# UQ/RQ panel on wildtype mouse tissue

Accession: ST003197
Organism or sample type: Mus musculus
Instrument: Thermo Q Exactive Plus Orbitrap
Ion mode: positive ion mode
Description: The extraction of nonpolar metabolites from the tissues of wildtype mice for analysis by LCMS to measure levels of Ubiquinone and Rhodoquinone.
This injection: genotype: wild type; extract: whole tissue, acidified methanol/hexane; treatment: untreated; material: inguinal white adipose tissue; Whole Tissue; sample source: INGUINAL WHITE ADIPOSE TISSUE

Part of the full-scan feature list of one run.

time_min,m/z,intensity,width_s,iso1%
4.97,808.7,7.8e4,10,52
4.97,638.7,5.5e4,8,43
4.98,610.2,3.1e6,2,59
4.98,612.2,1.4e6,4,39
4.98,912.8,6.7e5,6,-
4.98,631.1,2.4e5,4,25
4.98,906.8,1.8e5,4,-
4.98,932.8,1.5e5,3,-
4.98,927.7,1.3e5,10,63
4.98,633.1,1.1e5,4,51
4.98,611.6,9.6e4,8,62
4.99,825.7,2.3e5,9,60
5.00,610.2,2.7e6,5,60
5.00,621.5,5.9e4,5,33
5.01,916.7,1.1e5,17,-
5.01,874.8,9.3e4,10,-
5.01,797.7,5.2e4,9,55
5.02,834.7,1.3e5,5,-
5.02,905.7,1.2e5,31,-
5.02,904.8,9.2e4,9,-
5.02,902.7,8.1e4,17,65
5.02,930.8,7.7e4,7,-
5.02,901.7,7.5e4,17,-
5.02,848.7,6.2e4,12,-
5.02,833.7,4.1e4,2,-
5.02,771.6,4.1e4,7,67
5.03,630.6,1.7e5,2,44
5.03,964.8,4.6e4,15,-
5.05,648.6,2.2e5,7,39
5.05,649.6,1.0e5,5,29
5.05,612.6,9.4e4,2,-
5.05,741.5,4.7e4,4,54
5.05,694.6,4.2e4,2,-
5.06,959.7,8.9e4,21,-
5.06,957.7,6.6e4,23,-
5.06,614.6,6.2e4,20,-
5.06,715.5,6.1e4,4,57
5.06,962.8,5.7e4,22,-
5.06,969.8,5.0e4,16,-
5.07,603.5,3.3e5,17,34
5.07,630.6,1.8e5,5,41
5.07,845.7,6.5e4,3,-
5.07,967.7,5.8e4,20,-
5.08,600.5,4.6e4,4,-
5.09,862.8,5.9e5,4,51
5.09,632.6,1.3e5,4,45
5.09,961.7,7.5e4,16,-
5.09,612.6,7.1e4,17,-
5.10,857.7,1.6e5,5,-
5.10,622.6,9.0e4,6,48
5.10,669.4,4.9e4,35,-
5.11,916.8,1.7e5,5,-
5.11,755.6,8.4e4,4,53
5.11,734.6,6.2e4,4,48
5.11,846.7,5.8e4,10,43
5.11,600.5,5.5e4,4,-
5.11,739.6,4.4e4,4,44
5.11,831.7,4.3e4,12,-
5.12,862.8,5.7e5,7,52
5.12,841.7,3.0e5,13,54
5.12,836.7,2.4e5,6,46
5.12,708.6,9.6e4,6,53
5.12,730.6,7.6e4,6,-
5.12,810.7,4.9e4,12,-
5.13,601.5,1.0e5,4,42
5.13,606.6,7.5e4,4,31
5.14,966.8,5.3e4,8,-
5.15,935.7,6.4e5,8,62
5.15,883.7,4.7e5,12,65
5.15,857.7,1.7e5,3,-
5.15,931.7,1.6e5,13,-
5.15,729.5,1.2e5,6,-
5.15,601.5,1.0e5,17,42
5.15,641.4,7.8e4,70,-
5.15,906.7,7.2e4,11,-
5.15,815.7,7.2e4,12,59
5.15,713.6,6.7e4,6,57
5.15,987.7,5.6e4,6,60
5.15,731.6,4.2e4,7,-
5.16,919.7,9.2e5,8,62
5.16,909.7,8.6e5,10,62
5.16,867.7,7.8e5,11,59
5.16,879.8,4.6e5,7,64
5.16,703.5,1.1e5,4,55
5.16,687.6,7.1e4,4,51
5.16,682.6,6.5e4,4,49
5.17,893.7,1.4e6,9,56
5.17,888.8,9.2e5,10,55
5.17,914.8,7.0e5,9,51
5.17,853.7,6.6e5,7,61
5.17,827.7,2.4e5,9,61
5.17,836.7,2.1e5,5,47
5.17,801.7,4.7e4,7,-
5.18,940.8,2.4e5,6,-
5.18,861.7,1.4e5,9,-
5.18,834.7,1.2e5,4,49
5.18,955.7,6.5e4,10,54
5.18,615.6,4.1e4,4,-
5.19,617.5,4.7e4,3,37
5.20,913.8,4.7e5,6,-
5.20,929.7,9.2e4,15,-
5.23,876.8,1.9e5,6,58
5.23,902.8,1.4e5,7,64
5.23,850.8,9.5e4,7,54
5.23,906.7,5.4e4,9,-
5.25,601.5,1.9e5,4,-
5.25,963.7,1.4e5,4,56
5.25,943.7,1.4e5,9,-
5.25,942.8,1.2e5,11,-
5.25,618.6,5.9e4,3,38
5.26,869.7,6.0e5,3,-
5.26,636.6,7.1e4,4,47
5.26,620.6,5.4e4,4,34
5.27,615.6,2.2e5,4,-
5.29,687.3,1.1e5,2,-
5.30,684.2,1.2e6,2,-
5.30,864.8,7.8e5,4,52
5.30,829.7,1.5e5,12,54
5.30,847.7,9.6e4,7,84
5.31,869.7,1.2e6,6,58
5.31,843.7,2.8e5,9,58
5.31,838.8,1.7e5,9,49
5.31,705.1,1.4e5,2,-
5.32,911.7,1.1e6,6,63
5.32,602.5,1.2e5,6,-
5.32,638.7,6.0e4,6,47
5.33,684.2,1.8e6,3,6
5.33,895.7,1.8e6,6,60
5.33,685.2,1.2e6,4,-
5.33,921.8,1.2e6,10,63
5.33,686.2,9.4e5,4,45
5.33,885.7,6.8e5,9,-
5.33,881.7,3.2e5,15,69
5.33,615.6,3.2e5,10,43
5.33,601.5,3.0e5,6,3
5.33,859.7,1.7e5,8,-
5.33,707.1,1.5e5,2,41
5.33,706.1,1.4e5,4,55
5.33,874.8,9.9e4,9,54
5.34,890.8,1.1e6,10,54
5.34,937.7,7.5e5,10,61
5.34,916.8,6.1e5,10,-
5.34,832.7,4.6e4,6,69
5.34,757.6,4.3e4,6,59
5.35,911.7,1.1e6,6,65
5.35,855.7,4.2e5,10,58
5.35,614.6,6.7e4,186,-
5.35,631.6,6.2e4,12,-
5.35,669.4,5.2e4,121,42
5.35,731.6,4.8e4,6,-
5.36,634.6,6.4e4,4,-
5.37,686.3,2.8e5,2,-
5.38,628.4,8.2e4,6,45
5.39,650.6,7.5e4,2,-
5.41,862.8,3.2e5,7,55
5.42,867.7,5.4e5,9,-
5.42,914.8,3.2e5,7,61
5.42,634.6,8.3e4,4,44
5.42,989.7,5.4e4,9,81
5.42,633.6,4.4e4,2,-
5.44,919.7,7.4e5,7,59
5.44,865.8,1.7e5,5,-
5.44,942.8,8.3e4,4,-
5.45,893.7,9.8e5,8,-
5.45,888.8,5.2e5,8,59
5.45,836.7,8.0e4,9,65
5.45,721.6,4.7e4,5,24
5.45,617.5,4.5e4,6,21
5.46,939.7,3.8e5,11,63
5.46,699.6,7.6e4,4,44
5.46,930.8,6.0e4,6,41
5.47,650.6,1.6e5,6,43
5.47,632.6,1.4e5,7,43
5.47,951.7,1.1e5,7,-
5.48,965.7,3.5e5,6,71
5.48,904.8,1.1e5,8,58
5.48,684.3,6.2e4,4,-
5.49,944.8,2.2e5,6,77
5.49,949.7,1.6e5,5,67
5.50,878.8,9.5e4,7,56
5.52,918.8,2.6e5,15,-
5.52,601.5,2.3e5,6,46
5.53,924.8,3.6e5,13,-
5.53,612.6,6.5e4,12,49
5.54,601.5,2.1e5,3,48
5.54,857.8,9.5e4,6,-
5.54,876.8,8.1e4,10,-
5.54,604.5,7.6e4,9,-
5.54,875.8,6.5e4,11,-
5.56,816.7,5.2e4,6,56
5.57,837.6,7.3e4,6,54
5.58,894.7,5.9e5,7,-
5.58,899.7,4.5e5,9,56
5.58,889.7,3.5e5,7,59
5.58,868.7,3.4e5,7,-
5.58,873.7,2.3e5,8,56
5.58,863.6,1.7e5,7,58
5.58,842.7,1.3e5,7,-
5.58,877.8,7.5e4,8,-
5.58,851.7,5.1e4,4,-
